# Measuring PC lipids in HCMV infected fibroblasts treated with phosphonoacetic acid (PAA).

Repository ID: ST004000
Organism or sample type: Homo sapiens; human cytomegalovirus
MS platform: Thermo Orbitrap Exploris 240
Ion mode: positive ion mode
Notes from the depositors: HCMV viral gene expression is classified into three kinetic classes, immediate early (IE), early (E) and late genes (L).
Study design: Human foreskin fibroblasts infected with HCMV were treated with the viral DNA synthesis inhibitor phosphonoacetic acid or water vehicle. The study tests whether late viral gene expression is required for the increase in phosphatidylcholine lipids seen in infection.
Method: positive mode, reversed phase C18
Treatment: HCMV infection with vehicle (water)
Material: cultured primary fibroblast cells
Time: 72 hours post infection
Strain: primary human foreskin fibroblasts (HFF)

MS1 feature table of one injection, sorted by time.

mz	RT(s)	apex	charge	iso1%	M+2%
719.436	1154	1.0e5	-	-	-
762.218	1154	6.4e4	-	-	-
517.446	1155	7.3e4	-	-	-
304.229	1156	6.6e4	-	-	-
533.403	1156	6.5e4	-	-	-
274.274	1158	1.0e5	-	-	-
626.282	1158	9.9e4	-	-	-
532.436	1159	2.4e5	1	39	-
237.196	1159	6.4e4	-	-	-
691.405	1160	8.5e4	-	-	-
379.916	1160	8.3e4	-	-	-
520.436	1160	7.5e4	-	-	-
215.220	1160	6.4e4	-	-	-
476.373	1161	8.5e4	-	-	-
217.107	1161	6.6e4	-	-	-
220.206	1161	6.4e4	-	-	-
804.605	1162	8.6e4	-	-	-
820.521	1163	1.1e5	-	-	-
611.185	1163	1.1e5	-	-	-
559.493	1163	1.1e5	-	-	-
614.483	1163	9.4e4	-	-	-
677.389	1163	8.9e4	-	-	-
439.200	1164	6.6e4	-	-	-
596.609	1165	7.3e4	-	-	-
533.402	1165	6.9e4	-	-	-
214.217	1166	3.4e5	-	-	-
209.165	1166	6.4e4	-	-	-
578.441	1166	6.2e4	-	-	-
908.259	1168	8.5e4	-	-	-
438.379	1168	8.5e4	-	-	-
800.595	1168	7.3e4	-	-	-
779.557	1168	6.2e4	-	-	-
357.318	1170	6.3e4	-	-	-
298.211	1171	7.3e4	-	-	-
561.434	1171	6.8e4	-	-	-
694.718	1172	9.5e4	-	-	-
216.196	1172	9.1e4	-	-	-
575.175	1172	7.7e4	-	-	-
471.796	1172	7.5e4	-	-	-
467.382	1172	7.0e4	-	-	-
453.785	1173	1.1e5	-	-	-
311.295	1173	7.8e4	-	-	-
550.410	1173	6.4e4	-	-	-
210.185	1174	6.4e4	-	-	-
262.152	1175	8.5e4	-	-	-
230.211	1175	8.3e4	-	-	-
221.117	1175	8.3e4	-	-	-
556.255	1175	6.2e4	-	-	-
213.204	1176	6.2e4	-	-	-
871.647	1177	1.7e5	-	-	-
520.436	1177	8.7e4	-	-	-
574.447	1177	8.2e4	-	-	-
765.607	1177	7.1e4	-	-	-
561.159	1177	6.8e4	-	-	-
234.185	1177	6.3e4	-	-	-
687.201	1178	1.0e5	-	-	-
251.164	1178	7.2e4	-	-	-
726.502	1179	1.2e5	-	-	-
530.420	1179	8.2e4	-	-	-
712.486	1179	7.5e4	-	-	-
778.554	1180	1.1e5	-	-	-
355.070	1180	8.4e4	-	-	-
352.898	1181	6.8e4	-	-	-
699.255	1182	8.6e4	-	-	-
680.703	1183	8.2e4	-	-	-
691.405	1183	8.1e4	-	-	-
240.232	1183	7.7e4	-	-	-
496.420	1185	1.0e5	-	-	-
707.491	1185	9.3e4	-	-	-
489.313	1186	9.2e4	-	-	-
700.253	1186	6.2e4	-	-	-
462.358	1188	7.7e4	-	-	-
220.206	1188	7.0e4	-	-	-
862.647	1188	9.1e4	-	-	-
544.138	1188	7.0e4	-	-	-
224.087	1188	6.2e4	-	-	-
221.117	1189	1.0e5	-	-	-
574.447	1189	8.4e4	-	-	-
614.483	1189	7.8e4	-	-	-
304.229	1189	7.5e4	-	-	-
394.347	1189	6.6e4	-	-	-
362.927	1190	9.6e4	-	-	-
547.418	1192	8.8e4	-	-	-
300.072	1193	7.5e4	-	-	-
576.297	1193	6.3e4	-	-	-
207.186	1194	8.8e4	-	-	-
593.598	1195	8.1e4	-	-	-
468.389	1195	8.0e4	-	-	-
596.609	1195	7.2e4	-	-	-
515.891	1195	6.2e4	-	-	-
872.651	1196	1.1e5	-	-	-
907.260	1196	8.4e4	-	-	-
804.605	1196	7.9e4	-	-	-
535.824	1196	7.7e4	-	-	-
779.558	1196	6.2e4	-	-	-
312.326	1197	9.5e4	-	-	-
566.888	1198	1.0e5	-	-	-
453.367	1198	1.0e5	-	-	-
238.167	1198	6.6e4	-	-	-
223.181	1198	6.2e4	-	-	-
626.283	1199	7.2e4	-	-	-
702.863	1200	7.2e4	-	-	-
262.152	1201	7.2e4	-	-	-
448.342	1203	1.1e5	-	-	-
468.005	1203	7.0e4	-	-	-
510.052	1204	1.1e5	-	-	-
248.026	1204	1.0e5	-	-	-
208.170	1204	6.9e4	-	-	-
210.185	1205	6.7e4	-	-	-
237.196	1205	6.6e4	-	-	-
550.259	1206	6.6e4	-	-	-
520.436	1207	7.3e4	-	-	-
355.070	1208	8.5e4	-	-	-
556.255	1208	6.4e4	-	-	-
581.830	1209	7.9e4	-	-	-
724.534	1210	8.7e4	-	-	-
907.260	1210	8.1e4	-	-	-
468.389	1211	8.5e4	-	-	-
479.894	1211	8.0e4	-	-	-
438.379	1212	8.1e4	-	-	-
234.185	1212	6.2e4	-	-	-
584.473	1213	6.7e4	-	-	-
906.259	1214	9.8e4	-	-	-
574.446	1214	8.4e4	-	-	-
862.647	1214	7.6e4	-	-	-
872.651	1214	1.2e5	-	-	-
379.917	1215	6.8e4	-	-	-
371.101	1215	6.6e4	-	-	-
626.282	1216	1.1e5	-	-	-
545.439	1216	8.2e4	-	-	-
680.703	1216	7.7e4	-	-	-
593.598	1217	7.9e4	-	-	-
556.442	1217	7.4e4	-	-	-
266.223	1217	7.2e4	-	-	-
252.207	1217	6.7e4	-	-	-
422.839	1217	6.5e4	-	-	-
687.201	1217	6.5e4	-	-	-
304.229	1217	6.1e4	-	-	-
444.405	1218	1.2e5	-	-	-
362.926	1218	9.5e4	-	-	-
443.219	1218	8.2e4	-	-	-
753.569	1219	1.0e5	-	-	-
685.435	1219	8.8e4	-	-	-
236.173	1219	8.7e4	-	-	-
279.093	1220	1.7e5	-	-	-
512.415	1220	6.6e4	-	-	-
767.584	1221	1.7e5	-	-	-
237.196	1221	8.3e4	-	-	-
908.258	1221	6.9e4	-	-	-
520.436	1222	7.5e4	-	-	-
540.447	1222	7.1e4	-	-	-
221.117	1223	8.2e4	-	-	-
379.917	1223	7.9e4	-	-	-
213.204	1224	7.4e4	-	-	-
561.434	1225	6.7e4	-	-	-
610.624	1226	7.7e4	-	-	-
705.421	1227	1.0e5	-	-	-
574.446	1228	9.5e4	-	-	-
559.493	1228	9.0e4	-	-	-
234.185	1228	7.3e4	-	-	-
473.439	1228	6.9e4	-	-	-
515.891	1228	6.4e4	-	-	-
707.491	1229	8.4e4	-	-	-
526.172	1229	6.3e4	-	-	-
363.944	1231	1.0e5	-	-	-
592.457	1231	8.4e4	-	-	-
355.070	1231	7.4e4	-	-	-
310.913	1231	6.5e4	-	-	-
479.894	1232	8.4e4	-	-	-
419.316	1233	1.1e5	-	-	-
738.550	1233	1.0e5	-	-	-
453.478	1233	8.9e4	-	-	-
352.897	1233	8.2e4	-	-	-
533.403	1233	7.9e4	-	-	-
578.441	1233	7.5e4	-	-	-
490.389	1234	1.5e5	-	-	-
510.052	1236	9.7e4	-	-	-
862.647	1236	6.4e4	-	-	-
379.014	1236	6.4e4	-	-	-
238.103	1236	6.1e4	-	-	-
520.436	1237	6.6e4	-	-	-
558.451	1238	8.9e4	-	-	-
467.383	1238	8.7e4	-	-	-
536.165	1238	8.7e4	-	-	-
266.223	1239	9.2e4	-	-	-
422.327	1239	8.9e4	-	-	-
251.164	1239	7.1e4	-	-	-
533.439	1241	1.1e5	-	-	-
687.201	1242	8.1e4	-	-	-
596.609	1242	7.1e4	-	-	-
318.244	1243	1.4e5	-	-	-
324.247	1243	1.1e5	-	-	-
489.313	1244	9.1e4	-	-	-
379.917	1244	7.4e4	-	-	-
570.457	1245	1.2e5	-	-	-
724.534	1245	1.0e5	-	-	-
574.446	1245	7.4e4	-	-	-
680.703	1245	6.7e4	-	-	-
465.842	1245	6.6e4	-	-	-
277.180	1247	1.0e5	-	-	-
530.420	1247	9.9e4	-	-	-
815.584	1247	7.3e4	-	-	-
610.625	1247	7.1e4	-	-	-
562.446	1248	1.2e5	-	-	-
738.549	1248	8.5e4	-	-	-
575.175	1248	6.9e4	-	-	-
362.926	1248	6.7e4	-	-	-
626.282	1249	1.0e5	-	-	-
240.232	1249	7.9e4	-	-	-
507.424	1249	6.9e4	-	-	-
221.117	1250	9.1e4	-	-	-
558.451	1250	9.0e4	-	-	-
422.839	1250	8.2e4	-	-	-
482.891	1252	7.4e4	-	-	-
591.481	1252	7.0e4	-	-	-
512.415	1253	8.9e4	-	-	-
550.259	1253	7.7e4	-	-	-
462.358	1253	7.1e4	-	-	-
357.318	1253	6.8e4	-	-	-
641.888	1253	6.6e4	-	-	-
238.103	1255	7.6e4	-	-	-
479.894	1256	1.3e5	-	-	-
216.196	1256	9.0e4	-	-	-
709.874	1256	6.5e4	-	-	-
835.239	1256	6.1e4	-	-	-
266.223	1258	7.2e4	-	-	-
680.702	1259	7.3e4	-	-	-
540.447	1260	7.1e4	-	-	-
687.201	1260	6.2e4	-	-	-
614.483	1261	9.3e4	-	-	-
547.418	1262	6.9e4	-	-	-
695.721	1264	6.7e4	-	-	-
561.434	1264	6.6e4	-	-	-
362.926	1265	7.8e4	-	-	-
223.180	1265	7.1e4	-	-	-
707.490	1266	6.7e4	-	-	-
592.457	1266	6.6e4	-	-	-
726.502	1267	1.0e5	-	-	-
705.421	1267	9.2e4	-	-	-
393.066	1267	8.7e4	-	-	-
559.493	1267	8.6e4	-	-	-
507.423	1267	7.6e4	-	-	-
298.211	1267	6.8e4	-	-	-
641.887	1268	8.6e4	-	-	-
234.185	1268	7.1e4	-	-	-
545.439	1269	1.0e5	-	-	-
476.373	1270	6.1e4	-	-	-
257.187	1271	4.0e5	-	-	-
453.785	1272	1.6e5	-	-	-
558.452	1272	9.2e4	-	-	-
574.446	1272	8.5e4	-	-	-
691.405	1272	7.6e4	-	-	-
379.014	1272	7.6e4	-	-	-
482.405	1273	1.3e5	-	-	-
577.421	1273	1.2e5	-	-	-
207.186	1273	1.0e5	-	-	-
533.403	1273	9.0e4	-	-	-
377.996	1273	8.0e4	-	-	-
561.158	1273	7.2e4	-	-	-
468.005	1273	6.3e4	-	-	-
236.173	1273	6.2e4	-	-	-
496.420	1274	1.1e5	-	-	-
591.436	1276	9.3e4	-	-	-
306.290	1276	8.5e4	-	-	-
223.181	1276	6.9e4	-	-	-
226.199	1277	1.3e5	-	-	-
593.598	1277	1.0e5	-	-	-
719.436	1277	8.8e4	-	-	-
687.201	1277	7.0e4	-	-	-
908.258	1278	9.2e4	-	-	-
471.452	1278	6.2e4	-	-	-
514.845	1279	1.7e5	-	-	-
862.647	1279	8.8e4	-	-	-
573.900	1280	2.0e5	-	-	-
237.196	1280	8.3e4	-	-	-
779.557	1280	6.2e4	-	-	-
252.207	1282	6.7e4	-	-	-
251.164	1282	6.6e4	-	-	-
668.694	1284	7.7e4	-	-	-
626.282	1284	7.6e4	-	-	-
738.550	1284	7.0e4	-	-	-
462.358	1284	6.2e4	-	-	-
285.154	1285	2.1e5	-	-	-
467.493	1285	9.5e4	-	-	-
559.493	1285	7.1e4	-	-	-
394.223	1285	6.6e4	-	-	-
470.812	1287	2.5e5	-	-	-
226.159	1287	1.0e5	-	-	-
724.534	1287	1.0e5	-	-	-
556.442	1287	7.9e4	-	-	-
363.790	1287	6.9e4	-	-	-
610.624	1287	6.8e4	-	-	-
355.070	1288	8.5e4	-	-	-
476.373	1288	7.7e4	-	-	-
685.435	1288	6.7e4	-	-	-
906.259	1289	8.5e4	-	-	-
468.005	1289	6.5e4	-	-	-
279.093	1291	1.8e5	-	-	-
712.486	1291	9.3e4	-	-	-
236.172	1291	7.5e4	-	-	-
379.014	1292	8.4e4	-	-	-
561.434	1292	7.1e4	-	-	-
547.419	1292	6.8e4	-	-	-
521.772	1293	1.6e5	-	-	-
614.483	1293	1.0e5	-	-	-
419.316	1293	8.4e4	-	-	-
489.313	1293	1.1e5	-	-	-
422.839	1293	9.7e4	-	-	-
410.788	1293	7.4e4	-	-	-
540.447	1293	6.9e4	-	-	-
834.615	1293	6.6e4	-	-	-
589.760	1294	1.1e5	-	-	-
719.436	1294	8.0e4	-	-	-
530.869	1294	7.4e4	-	-	-
217.107	1294	6.2e4	-	-	-
481.889	1295	4.9e5	1	20	-
700.253	1295	6.6e4	-	-	-
531.853	1296	1.3e5	-	-	-
596.609	1296	8.1e4	-	-	-
657.747	1296	7.2e4	-	-	-
518.384	1297	1.7e5	-	-	-
778.590	1297	1.2e5	-	-	-
438.379	1297	9.3e4	-	-	-
221.117	1297	8.6e4	-	-	-
511.847	1298	2.2e5	-	-	-
408.788	1298	1.3e5	-	-	-
804.605	1298	6.9e4	-	-	-
300.072	1299	7.6e4	-	-	-
581.830	1300	1.0e5	-	-	-
562.402	1300	9.6e4	-	-	-
544.138	1300	6.4e4	-	-	-
467.837	1301	3.1e5	-	-	-
535.824	1301	1.2e5	-	-	-
872.651	1301	1.1e5	-	-	-
530.420	1302	9.6e4	-	-	-
479.894	1302	9.5e4	-	-	-
485.467	1302	7.2e4	-	-	-
705.420	1303	8.6e4	-	-	-
800.594	1303	7.3e4	-	-	-
210.185	1303	6.7e4	-	-	-
211.194	1303	6.3e4	-	-	-
471.796	1304	1.5e5	-	-	-
687.202	1304	6.8e4	-	-	-
496.420	1305	7.0e4	-	-	-
815.585	1306	9.8e4	-	-	-
592.457	1306	6.6e4	-	-	-
862.648	1307	7.9e4	-	-	-
680.702	1307	7.7e4	-	-	-
550.258	1307	6.5e4	-	-	-
562.446	1308	1.2e5	-	-	-
641.887	1308	9.9e4	-	-	-
593.598	1309	7.8e4	-	-	-
379.917	1309	7.4e4	-	-	-
252.207	1309	7.0e4	-	-	-
306.290	1310	9.4e4	-	-	-
266.223	1310	7.4e4	-	-	-
476.307	1311	4.1e5	1	24	-
1024.621	1311	1.6e5	-	-	-
432.280	1311	1.4e5	-	-	-
548.327	1311	9.8e4	-	-	-
626.282	1311	8.2e4	-	-	-
549.241	1311	7.8e4	-	-	-
762.219	1311	6.4e4	-	-	-
707.491	1311	6.2e4	-	-	-
564.359	1312	8.2e5	1	24	-
520.333	1312	7.2e5	1	26	-
920.557	1312	2.1e5	1	47	-
876.532	1312	1.8e5	-	-	-
636.380	1312	1.6e5	-	-	-
680.406	1312	1.4e5	-	-	-
592.354	1312	1.3e5	-	-	-
832.505	1312	1.2e5	-	-	-
1068.648	1312	1.1e5	1	89	-
578.338	1312	8.6e4	-	-	-
491.309	1312	7.9e4	-	-	-
298.211	1312	6.3e4	-	-	-
608.385	1313	8.2e5	1	31	-
964.583	1313	1.7e5	-	-	-
543.340	1313	1.0e5	2	88	-
1112.673	1313	9.7e4	1	75	-
587.366	1313	9.2e4	2	84	-
1156.698	1313	7.8e4	-	-	-
609.881	1313	7.4e4	-	-	-
352.898	1313	7.2e4	-	-	-
652.411	1314	4.8e5	1	30	-
430.914	1314	3.8e5	-	-	-
724.433	1314	1.1e5	-	-	-
666.391	1314	6.8e4	-	-	-
696.437	1315	3.6e5	1	29	-
378.900	1315	9.3e4	-	-	-
535.335	1315	8.4e4	-	-	-
768.459	1315	7.8e4	-	-	-
379.249	1315	6.8e4	-	-	-
571.429	1315	6.6e4	-	-	-
740.464	1316	2.6e5	1	42	-
784.490	1316	2.1e5	1	46	-
1008.610	1316	7.3e4	-	-	-
557.348	1316	7.1e4	-	-	-
223.181	1316	6.8e4	-	-	-
828.516	1318	1.8e5	1	38	-
